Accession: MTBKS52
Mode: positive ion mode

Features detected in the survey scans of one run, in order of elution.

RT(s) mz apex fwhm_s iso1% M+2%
862 1503.597 5.4e1 6 - -
862 271.584 4.1e1 13 - -
862 510.205 3.0e1 3 - -
862 539.652 3.0e1 11 - -
862 685.066 2.6e1 6 - -
862 578.153 7.8e1 16 - -
862 484.248 5.2e1 8 - -
862 538.153 4.9e1 7 - -
862 781.253 2.8e1 4 - -
862 304.967 2.4e1 10 - -
862 145.956 2.0e1 8 - -
862 1559.475 1.7e1 3 - -
862 141.955 1.4e1 6 - -
863 639.079 5.6e1 5 - -
863 542.156 4.9e1 17 - -
863 337.258 2.5e1 4 - -
863 731.381 2.1e1 4 - -
863 570.304 2.1e1 4 - -
863 484.242 4.5e1 6 - -
863 527.194 3.1e1 7 - -
863 1507.582 1.8e1 6 - -
863 541.645 1.7e1 6 - -
863 567.116 1.5e1 9 - -
864 270.591 6.5e1 11 - -
864 948.452 5.7e1 10 - -
864 269.090 5.0e1 5 - -
864 291.597 4.5e1 13 - -
864 186.975 3.0e1 4 - -
864 494.191 1.5e1 4 - -
864 967.458 7.5e1 15 - -
864 512.196 6.4e1 9 - -
864 302.970 4.8e1 13 - -
864 540.648 2.8e1 10 - -
864 568.104 1.7e1 5 - -
865 763.407 7.1e1 4 - -
865 503.194 5.3e1 9 - -
865 685.079 2.8e1 5 - -
865 701.426 1.8e1 7 - -
865 643.056 1.4e1 6 - -
865 510.197 3.2e1 5 53 -
865 731.367 2.3e1 3 - -
866 182.963 4.6e1 2 - -
866 1020.367 3.2e1 4 - -
866 607.151 2.0e1 5 - -
866 536.156 6.2e1 17 - -
866 512.688 3.1e1 5 - -
866 100.014 1.7e1 6 - -
866 537.642 1.4e1 8 - -
867 649.371 2.4e1 3 - -
867 632.367 2.1e1 3 - -
867 241.873 1.9e1 4 - -
867 1010.406 1.5e1 4 - -
867 143.963 4.8e1 4 - -
867 968.452 2.8e1 3 - -
867 634.379 2.6e1 5 - -
867 538.642 2.4e1 5 - -
867 532.451 1.5e1 6 - -
867 528.291 1.5e1 4 - -
868 764.403 5.5e1 5 34 -
868 284.906 1.4e1 11 - -
868 223.985 2.7e1 4 - -
868 685.070 2.4e1 6 - -
868 562.279 1.4e1 6 - -
869 115.969 2.1e1 10 - -
869 289.597 1.4e1 14 - -
869 579.150 2.1e1 7 - -
870 764.393 6.8e1 4 27 -
870 1025.381 2.4e1 9 - -
870 639.080 4.7e1 5 - -
870 112.521 3.1e1 26 - -
870 1043.353 2.5e1 5 - -
870 369.160 2.0e1 2 - -
870 580.175 2.0e1 5 - -
870 113.970 2.0e1 10 - -
870 514.300 1.9e1 5 - -
870 948.459 1.9e1 3 - -
871 143.965 4.6e1 6 - -
871 521.186 1.5e1 4 - -
871 967.475 3.5e1 8 - -
871 241.883 2.1e1 3 - -
872 141.000 4.8e1 5 - -
872 182.961 3.0e1 3 - -
872 510.470 2.0e1 4 - -
872 478.410 1.4e1 4 - -
872 758.453 4.3e1 6 64 -
872 480.427 2.1e1 6 - -
872 142.995 2.1e1 4 - -
873 705.406 3.3e1 7 - -
873 966.471 4.2e1 4 - -
873 620.564 1.4e1 2 - -
874 141.987 4.3e1 6 - -
874 638.396 2.0e1 4 - -
875 270.588 3.0e1 4 - -
875 100.018 2.1e1 9 - -
875 687.068 1.9e1 5 - -
875 468.245 1.7e1 9 - -
875 506.437 2.0e1 4 - -
875 101.512 1.7e1 3 - -
876 508.245 2.5e1 4 - -
876 304.959 2.1e1 3 - -
